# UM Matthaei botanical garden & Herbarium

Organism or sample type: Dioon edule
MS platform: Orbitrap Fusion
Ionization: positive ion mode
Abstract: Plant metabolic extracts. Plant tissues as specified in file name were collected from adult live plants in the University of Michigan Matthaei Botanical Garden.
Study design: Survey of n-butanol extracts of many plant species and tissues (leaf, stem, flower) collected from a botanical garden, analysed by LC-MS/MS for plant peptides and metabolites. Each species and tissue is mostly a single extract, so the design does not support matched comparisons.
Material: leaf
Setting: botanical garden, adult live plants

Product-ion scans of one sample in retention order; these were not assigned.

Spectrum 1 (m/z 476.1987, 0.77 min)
239.0947 100
225.0424 71
167.0553 61
299.0615 53
295.1028 41
369.1210 35
221.0847 21
313.1133 19
91.0578 16
337.2899 14
149.0453 14
281.0524 11
337.2510 9
227.0217 7
471.0676 6
52.9223 5

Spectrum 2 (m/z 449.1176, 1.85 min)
403.1117 100
267.0384 73
239.0436 46
285.0486 10
221.0330 9
166.9627 8
257.0551 8
226.9838 4
179.0228 4
365.1056 3

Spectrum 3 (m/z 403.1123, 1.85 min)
403.1118 100
239.0436 61
257.0544 12
221.0331 10
179.0223 8
158.9962 4
281.0535 4
161.0121 3
197.0333 3
177.0067 3
98.9758 3

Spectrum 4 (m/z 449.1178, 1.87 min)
403.1118 100
267.0384 75
239.0436 52
285.0499 13
221.0329 9
257.0537 8

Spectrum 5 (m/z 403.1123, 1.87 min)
403.1118 100
239.0437 66
257.0541 12
221.0331 11
179.0224 9
161.0118 4
177.0074 4
281.0537 4
197.0329 4
158.9965 3
98.9758 3
191.0219 2
116.9862 2
337.3883 2
281.0881 2

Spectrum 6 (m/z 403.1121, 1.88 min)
403.1123 100
239.0434 80
257.0541 12
221.0333 11
179.0228 10
337.3910 9
197.0324 7
337.3508 6
50.9967 3

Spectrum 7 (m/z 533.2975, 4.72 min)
128.0706 100
84.0813 59
533.2971 35
337.2472 5
337.2833 4
86.0967 4
300.0337 4
276.7539 4
510.8244 4
77.0123 3
106.0861 3
115.8376 3

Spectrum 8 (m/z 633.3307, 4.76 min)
407.2119 100
633.3302 72
319.1599 52
337.1590 43
249.1072 9
450.2324 4
545.2980 4
352.0268 4
200.7911 3

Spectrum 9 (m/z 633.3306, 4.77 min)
407.2116 100
633.3297 76
319.1596 72
337.1598 40
337.2418 9
249.1072 6
82.8663 5
194.9464 4
80.9591 4
93.1135 4
95.9670 4
59.9363 4
79.9374 4
56.9627 3

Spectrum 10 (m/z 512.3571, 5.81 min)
425.2869 100
453.2821 54
409.2915 48
512.3549 42

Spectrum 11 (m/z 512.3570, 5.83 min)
425.2866 100
453.2817 50
409.2916 46
512.3563 41
337.2101 7
120.0812 5
337.1748 5
219.1494 4
175.0889 4
311.9459 4
115.8887 3

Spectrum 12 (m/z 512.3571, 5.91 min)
425.2871 100
453.2820 64
409.2920 42
512.3560 40
337.2367 3

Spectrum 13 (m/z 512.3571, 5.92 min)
425.2868 100
453.2818 60
512.3553 50
409.2910 41
337.1397 6
337.1751 6
427.4504 4
130.0658 4
189.2244 4
88.9757 4
63.9787 3
118.0363 3
81.9917 3
66.0146 3

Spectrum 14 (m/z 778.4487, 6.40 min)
778.4448 100
184.0732 18
623.3890 11
651.3829 7
669.3931 5
760.4348 5
733.4243 3
734.4574 2
750.4531 2
595.4680 1
719.4628 1

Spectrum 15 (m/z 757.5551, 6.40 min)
630.4042 100
184.0732 92
602.4098 57
517.3207 56
585.3831 28
472.2992 26
332.1964 25
516.3176 25
404.2367 23
629.4013 20
298.2122 20
369.2487 19
185.1282 19
403.2339 18
489.3255 18
333.1991 18
370.2519 17
401.2624 16

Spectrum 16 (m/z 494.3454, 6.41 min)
407.2762 100
391.2818 39
494.3449 35
435.2715 21

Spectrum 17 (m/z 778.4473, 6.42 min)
184.0732 100
778.4425 32
623.3889 10
651.3760 6
86.0969 5
669.3923 4

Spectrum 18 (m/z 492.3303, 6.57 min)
405.2608 100
389.2658 44
433.2557 29
492.3300 21

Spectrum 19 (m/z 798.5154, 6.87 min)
798.5197 100
520.2930 30
558.3653 25
671.4509 20
445.2803 19
519.2938 19
513.3421 18
227.1758 18
298.2131 17
332.1978 17
86.0971 15
643.4515 14
400.2593 14
184.0732 13
411.2955 11
417.2863 10
530.3710 10
128.0704 10
